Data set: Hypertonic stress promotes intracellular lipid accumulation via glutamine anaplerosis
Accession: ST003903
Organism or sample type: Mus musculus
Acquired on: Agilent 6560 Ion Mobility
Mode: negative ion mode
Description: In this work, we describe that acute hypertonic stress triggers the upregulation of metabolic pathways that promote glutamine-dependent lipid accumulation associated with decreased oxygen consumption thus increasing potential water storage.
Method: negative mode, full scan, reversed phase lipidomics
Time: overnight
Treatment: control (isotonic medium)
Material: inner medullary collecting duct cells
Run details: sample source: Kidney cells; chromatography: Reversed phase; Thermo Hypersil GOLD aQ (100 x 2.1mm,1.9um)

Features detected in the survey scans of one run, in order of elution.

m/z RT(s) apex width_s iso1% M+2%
1117.0722 1055 9.7e3 382 - -
233.0029 1055 8.6e3 12 - -
199.0002 1055 8.2e3 21 - -
859.0520 1056 1.3e4 425 - -
749.0443 1056 1.3e4 452 - -
855.0514 1056 1.3e4 448 - -
631.0311 1056 1.2e4 11 - -
915.0569 1056 1.2e4 447 - -
905.0556 1056 1.2e4 489 - -
1029.0643 1056 1.1e4 402 - -
1083.0707 1056 9.3e3 329 - -
1093.0705 1056 9.2e3 396 - -
1191.0799 1056 8.8e3 77 - -
1421.9451 1057 2.3e4 24 82 -
699.4795 1057 1.5e4 24 85 -
1447.9606 1057 1.4e4 23 82 -
785.0471 1057 1.4e4 438 - -
266.9987 1057 1.2e4 26 - -
937.0589 1057 1.2e4 439 - -
255.0040 1057 1.1e4 29 - -
953.0601 1057 1.1e4 448 - -
216.9913 1057 1.1e4 39 - -
997.0632 1057 1.0e4 439 - -
1103.0706 1057 9.5e3 398 - -
1089.0683 1057 9.4e3 388 - -
1119.0720 1057 9.2e3 388 - -
1165.0775 1057 8.2e3 32 - -
689.0386 1058 1.5e4 450 - -
605.0306 1058 1.4e4 449 - -
793.0468 1058 1.4e4 446 - -
751.0435 1058 1.4e4 451 - -
694.9586 1058 1.3e4 99 - -
961.0607 1058 1.2e4 443 - -
977.0623 1058 1.1e4 440 - -
593.0303 1059 1.5e4 447 - -
723.0402 1060 1.4e4 451 - -
1025.0660 1061 9.8e3 402 - -
1203.0833 1061 7.9e3 41 - -
589.0303 1062 1.5e4 446 - -
699.9869 1062 1.1e4 18 - -
1005.0642 1062 1.0e4 441 - -
1175.0791 1062 8.1e3 69 - -
829.0505 1063 1.3e4 450 - -
761.0440 1063 1.3e4 454 - -
1207.0815 1063 8.5e3 9 - -
445.0119 1064 1.6e4 168 - -
625.0335 1064 1.5e4 317 - -
337.0043 1064 1.4e4 5 - -
753.0445 1064 1.4e4 449 - -
839.0504 1064 1.3e4 444 - -
263.0028 1064 1.3e4 47 - -
949.0603 1064 1.2e4 453 - -
212.9984 1064 9.8e3 24 - -
1049.0669 1064 9.6e3 384 - -
1139.0755 1064 8.6e3 47 - -
369.0042 1065 1.7e4 41 - -
242.9913 1065 1.6e4 12 - -
903.0558 1065 1.2e4 452 - -
1047.0649 1065 1.0e4 397 - -
1157.0789 1065 8.6e3 353 - -
1163.0737 1065 8.5e3 85 - -
1183.0792 1065 7.8e3 8 - -
709.0383 1066 1.5e4 449 - -
305.0200 1066 1.1e4 15 - -
1011.0648 1066 1.0e4 437 - -
220.9848 1066 9.6e3 23 - -
1173.0791 1066 9.1e3 170 - -
1149.0754 1066 8.8e3 326 - -
1167.0783 1066 7.8e3 40 - -
380.9988 1067 1.8e4 102 - -
597.0288 1067 1.6e4 448 - -
535.0228 1067 1.4e4 448 - -
881.0541 1067 1.2e4 449 - -
939.0591 1067 1.2e4 440 - -
260.9988 1067 1.1e4 26 - -
219.0035 1067 1.1e4 7 - -
819.0490 1068 1.3e4 440 - -
941.0598 1068 1.1e4 443 - -
1021.0656 1068 1.0e4 392 - -
162.9822 1068 9.6e3 10 - -
1105.0710 1068 9.2e3 380 - -
1169.0800 1068 7.7e3 15 - -
244.9923 1069 1.7e4 4 - -
523.0217 1069 1.4e4 373 - -
817.0509 1069 1.3e4 163 - -
889.0552 1069 1.3e4 451 - -
994.9370 1069 1.1e4 25 - -
214.9965 1069 1.0e4 17 - -
273.0149 1069 1.0e4 7 - -
233.0041 1069 9.6e3 10 - -
594.4115 1070 1.6e4 306 - -
317.1598 1070 8.3e3 21 - -
885.8998 1071 2.1e4 23 62 -
271.1908 1072 1.1e4 394 - -
127.0399 1072 8.0e3 15 - -
403.1970 1073 7.9e3 8 - -
1478.0136 1075 9.2e3 18 88 -
1439.9961 1076 9.6e3 10 88 -
1413.9784 1077 2.1e4 20 88 46
243.1598 1078 1.2e4 370 - -
273.0082 1078 1.1e4 5 - -
315.1445 1080 8.2e3 4 - -
215.1285 1080 7.8e3 6 - -
273.1341 1081 1.4e4 471 - -
285.2066 1081 1.2e4 355 - -
327.2533 1081 9.6e3 15 - -
431.2283 1081 9.6e3 29 - -
215.0923 1081 9.5e3 22 - -
369.1925 1081 9.5e3 15 - -
373.1861 1081 9.4e3 47 - -
357.1903 1081 8.5e3 22 - -
369.3009 1081 8.0e3 14 - -
703.7326 1082 1.5e4 31 - -
201.1130 1082 9.2e3 55 - -
595.4111 1082 8.2e3 5 - -
1181.0786 1082 7.9e3 25 - -
689.7167 1082 7.8e3 12 - -
369.0072 1083 1.7e4 21 - -
243.1232 1083 9.5e3 8 - -
666.5090 1083 8.7e3 10 - -
387.2018 1083 8.5e3 23 - -
393.0112 1084 1.2e4 11 - -
959.0605 1084 1.1e4 443 - -
369.0339 1084 1.0e4 24 - -
243.0043 1084 9.1e3 13 - -
1344.9131 1084 8.2e3 5 - -
799.0487 1085 1.3e4 451 - -
185.0816 1085 9.8e3 32 - -
1171.0803 1085 9.0e3 336 - -
294.9993 1086 1.4e4 45 - -
305.0050 1086 1.3e4 11 - -
284.9989 1086 1.3e4 10 - -
957.0596 1086 1.1e4 443 - -
794.9512 1086 1.1e4 22 - -
497.0216 1087 1.9e4 448 - -
242.9877 1087 1.5e4 18 - -
789.0465 1087 1.4e4 448 - -
631.0296 1087 1.4e4 319 - -
869.0532 1087 1.3e4 449 - -
271.0042 1087 1.1e4 38 - -
1131.0730 1087 9.9e3 378 - -
727.0389 1088 1.5e4 451 - -
474.2855 1088 1.3e4 122 - -
218.9881 1088 1.1e4 33 - -
219.0035 1088 9.9e3 20 - -
1155.0789 1088 8.4e3 62 - -
1177.0805 1088 8.0e3 15 - -
675.0369 1089 1.6e4 449 - -
607.0320 1089 1.4e4 450 - -
507.0219 1089 1.4e4 446 - -
1044.9339 1089 1.4e4 161 - -
1094.9299 1089 1.4e4 162 - -
731.0404 1089 1.3e4 454 - -
845.0505 1089 1.3e4 444 - -
303.0021 1089 1.2e4 16 - -
1244.9200 1089 1.2e4 160 - -
199.0003 1089 8.9e3 46 - -
299.1497 1089 8.9e3 21 - -
431.0101 1090 1.6e4 38 - -
807.0477 1090 1.4e4 445 - -
831.0502 1090 1.3e4 453 - -
821.0492 1090 1.3e4 452 - -
989.0622 1090 1.1e4 437 - -
981.0625 1090 1.1e4 441 - -
214.9963 1090 9.5e3 27 - -
1137.0751 1090 8.2e3 329 - -
873.0526 1091 1.2e4 401 - -
1073.0677 1091 9.8e3 413 - -
271.0176 1091 8.2e3 9 - -
363.0085 1092 1.8e4 447 - -
242.9913 1092 1.5e4 16 - -
443.0159 1092 1.5e4 446 - -
264.9963 1092 1.4e4 12 - -
835.0510 1092 1.3e4 449 - -
885.0546 1092 1.3e4 453 - -
849.0525 1092 1.3e4 449 - -
911.0570 1092 1.2e4 450 - -
931.0578 1092 1.2e4 439 - -
1294.9164 1092 1.1e4 156 - -
1145.0742 1092 9.2e3 381 - -
238.9950 1092 8.3e3 7 - -
1449.9758 1093 2.0e4 24 83 -
701.0381 1093 1.5e4 447 - -
304.9974 1093 1.4e4 38 - -
475.0190 1093 1.4e4 340 - -
843.0512 1093 1.3e4 453 - -
945.0586 1093 1.2e4 445 - -
1109.0723 1093 8.8e3 378 - -
944.9405 1094 2.4e4 122 - -
601.0296 1094 1.6e4 450 - -
245.0012 1094 1.4e4 18 - -
713.4943 1094 1.3e4 23 - -
714.0049 1094 1.3e4 14 - -
1144.9266 1094 1.2e4 274 - -
883.0545 1094 1.2e4 442 - -
1194.9230 1094 1.1e4 157 - -
265.0088 1094 1.1e4 19 - -
963.0614 1094 1.1e4 438 - -
305.0199 1094 1.1e4 18 - -
1039.0671 1094 9.9e3 433 - -
1457.0283 1094 9.8e3 17 - -
1065.0684 1094 9.7e3 385 - -
1480.0300 1094 8.5e3 15 - -
651.0337 1095 1.5e4 448 - -
635.0337 1095 1.5e4 444 - -
615.0311 1095 1.4e4 446 - -
703.0403 1095 1.4e4 449 - -
801.0475 1095 1.3e4 429 - -
273.0082 1095 1.3e4 6 - -
927.0587 1095 1.2e4 437 - -
909.0573 1095 1.2e4 453 - -
714.0140 1095 1.1e4 18 - -
993.0634 1095 1.1e4 423 - -
1017.0628 1095 1.1e4 431 - -
1087.0701 1095 9.7e3 384 - -
591.0299 1096 1.5e4 446 - -
617.0309 1096 1.4e4 452 - -
1404.9907 1096 1.3e4 19 - -
553.0259 1096 1.3e4 234 - -
1141.0774 1096 8.5e3 367 - -
242.9874 1096 1.6e4 19 - -
335.0057 1096 1.5e4 447 - -
264.9914 1096 1.4e4 19 - -
699.0389 1096 1.4e4 446 - -
729.0412 1096 1.4e4 451 - -
863.0538 1096 1.2e4 493 - -
1019.0644 1096 1.0e4 394 - -
1189.0832 1096 8.0e3 16 - -
715.0395 1097 1.5e4 446 - -
779.0461 1097 1.3e4 449 - -
1423.9598 1097 1.1e4 22 81 -
579.0280 1098 1.7e4 446 - -
691.0375 1098 1.5e4 448 - -
250.9941 1098 1.2e4 5 - -
409.0110 1099 1.5e4 105 - -
567.0254 1099 1.4e4 405 - -
1159.0778 1099 9.6e3 285 - -
317.1602 1099 8.0e3 9 - -
547.0250 1100 1.7e4 447 - -
491.0191 1100 1.5e4 447 - -
641.0338 1100 1.5e4 450 - -
653.0361 1100 1.3e4 450 - -
315.0034 1100 1.3e4 13 - -
833.0502 1100 1.3e4 436 - -
1001.0616 1100 1.0e4 440 - -
1169.0811 1100 8.3e3 90 - -
215.1282 1100 8.0e3 9 - -
453.0154 1101 1.6e4 449 - -
613.0294 1101 1.5e4 449 - -
783.0460 1101 1.3e4 441 - -
907.0565 1101 1.2e4 451 - -
717.7465 1101 9.1e3 19 - -
1167.0792 1101 7.8e3 24 - -
987.0611 1102 1.1e4 436 - -
234.9996 1102 1.0e4 201 - -
1099.0728 1102 9.4e3 357 - -
1151.0761 1102 8.8e3 277 - -
185.0817 1102 8.3e3 20 - -
527.0235 1103 1.6e4 449 - -
254.9881 1103 1.5e4 39 - -
255.0055 1103 1.1e4 27 - -
1067.0694 1103 9.5e3 388 - -
531.0218 1104 1.6e4 297 - -
687.0379 1104 1.5e4 447 - -
222.9996 1104 1.1e4 79 - -
1375.9627 1105 1.6e4 27 77 -
343.0047 1105 1.5e4 444 - -
337.0073 1105 1.5e4 60 - -
411.0127 1105 1.5e4 451 - -
817.0492 1105 1.3e4 289 - -
266.9880 1105 1.2e4 11 - -
229.0076 1105 9.3e3 158 - -
244.9854 1106 1.5e4 18 - -
645.0315 1106 1.5e4 300 - -
815.0490 1106 1.3e4 449 - -
985.0618 1106 1.1e4 438 - -
1057.0675 1106 1.0e4 398 - -
927.9485 1106 9.6e3 18 - -
1189.0800 1106 8.5e3 95 - -
397.0128 1107 1.7e4 385 - -
791.0458 1107 1.4e4 450 - -
875.0537 1107 1.3e4 450 - -
647.0338 1108 1.4e4 447 - -
679.0364 1108 1.4e4 294 - -
267.0052 1108 1.1e4 11 - -
1153.0775 1108 8.5e3 304 - -
1183.0818 1108 7.7e3 58 - -
365.0116 1109 1.5e4 451 - -
439.0140 1109 1.4e4 451 - -
599.0280 1109 1.4e4 448 - -
186.9994 1109 1.1e4 287 - -
233.0040 1109 1.1e4 132 - -
1442.0171 1109 9.5e3 22 102 -
238.9950 1109 9.0e3 12 - -
241.0064 1110 1.5e4 93 - -
627.0316 1110 1.4e4 448 - -
539.0251 1110 1.4e4 448 - -
844.6078 1110 8.5e3 128 - -
207.0047 1110 8.0e3 18 - -
587.0274 1111 1.6e4 447 - -
671.0374 1111 1.5e4 446 - -
263.0026 1111 1.3e4 27 - -
917.0574 1111 1.2e4 447 - -
244.9954 1112 1.5e4 33 - -
337.0002 1112 1.4e4 7 - -
207.0003 1112 8.1e3 6 - -
707.0395 1113 1.5e4 288 - -
218.9971 1113 1.1e4 11 - -
585.0282 1116 1.4e4 446 - -
251.0024 1116 1.1e4 21 - -
266.9998 1116 1.0e4 6 - -
1443.0308 1116 8.0e3 11 - -
369.0067 1117 1.9e4 22 - -
232.9851 1117 9.5e3 53 - -
513.0194 1118 1.4e4 9 - -
781.0455 1118 1.3e4 451 - -
207.0053 1118 8.9e3 10 - -
529.0247 1119 1.7e4 449 - -
254.9948 1119 1.5e4 8 - -
813.0496 1119 1.2e4 443 - -
321.0078 1120 1.6e4 165 - -
315.0064 1120 1.4e4 264 - -
279.0016 1120 1.2e4 281 - -
257.1383 1120 8.1e3 7 - -
283.0035 1121 1.6e4 322 - -
230.9878 1121 1.5e4 50 - -
853.0520 1121 1.3e4 450 - -
214.9956 1121 1.0e4 64 - -
533.0241 1122 1.5e4 446 - -
262.9938 1122 1.3e4 6 - -
251.0095 1122 9.8e3 12 - -
481.0171 1123 1.8e4 321 - -
449.0162 1123 1.6e4 433 - -
263.0106 1123 1.3e4 6 - -
943.0591 1123 1.2e4 441 - -
267.0057 1124 1.1e4 8 - -
1063.0679 1124 9.8e3 392 - -
537.0225 1125 1.7e4 445 - -
661.0349 1125 1.6e4 446 - -
347.0069 1125 1.3e4 106 - -
369.0338 1125 1.2e4 65 - -
260.9959 1125 1.0e4 14 - -
351.0071 1126 2.2e4 449 - -
379.0090 1126 1.6e4 243 - -
280.9999 1127 1.9e4 258 - -
525.0243 1127 1.5e4 449 - -
951.0594 1127 1.1e4 442 - -
575.0288 1128 1.4e4 452 - -
991.0633 1128 1.1e4 439 - -
1459.0527 1128 8.5e3 15 - -
1181.0784 1128 7.9e3 21 - -
286.9954 1129 1.7e4 8 - -
659.0347 1130 1.5e4 449 - -
759.0426 1130 1.4e4 434 - -
282.9989 1130 1.2e4 12 - -
283.0170 1130 9.4e3 10 - -
1143.0766 1130 8.9e3 388 - -
743.0419 1131 1.5e4 450 - -
250.9946 1131 1.2e4 12 - -
252.9907 1131 1.2e4 177 - -
745.7788 1131 8.5e3 8 - -
166.9940 1131 8.3e3 29 - -
549.0239 1132 1.5e4 252 - -
399.0116 1133 1.7e4 288 - -
551.0263 1133 1.7e4 446 - -
375.0058 1133 1.5e4 173 - -
409.0100 1133 1.3e4 24 - -
255.0055 1133 1.2e4 16 - -
1085.0714 1133 9.6e3 389 - -
299.1497 1134 7.8e3 9 - -
313.0057 1135 1.6e4 293 - -
543.0265 1135 1.5e4 449 - -
728.0369 1135 7.9e3 24 - -
329.0048 1136 1.6e4 341 - -
1031.0630 1136 1.1e4 393 - -
317.1599 1136 9.1e3 36 - -
455.0155 1137 2.1e4 446 - -
519.0230 1137 1.8e4 446 - -
467.0164 1137 1.7e4 392 - -
266.9986 1137 1.3e4 14 - -
231.0039 1137 1.3e4 50 - -
357.1900 1137 8.2e3 76 - -
1185.0826 1137 7.9e3 52 - -
1187.0811 1137 7.8e3 108 - -
435.0135 1138 1.7e4 447 - -
274.9983 1138 1.6e4 273 - -
1155.0788 1138 8.0e3 252 - -
1059.0662 1139 1.1e4 394 - -
111.0450 1139 9.4e3 76 - -
643.0343 1140 1.6e4 450 - -
471.0170 1140 1.5e4 450 - -
272.9963 1140 1.2e4 10 - -
329.1605 1140 1.0e4 311 - -
361.0083 1142 1.6e4 348 - -
725.0405 1142 1.5e4 445 - -
517.0206 1142 1.4e4 449 - -
775.0449 1142 1.4e4 452 - -
267.0053 1142 1.2e4 18 - -
266.9879 1143 1.3e4 18 - -
219.0034 1143 1.2e4 82 - -
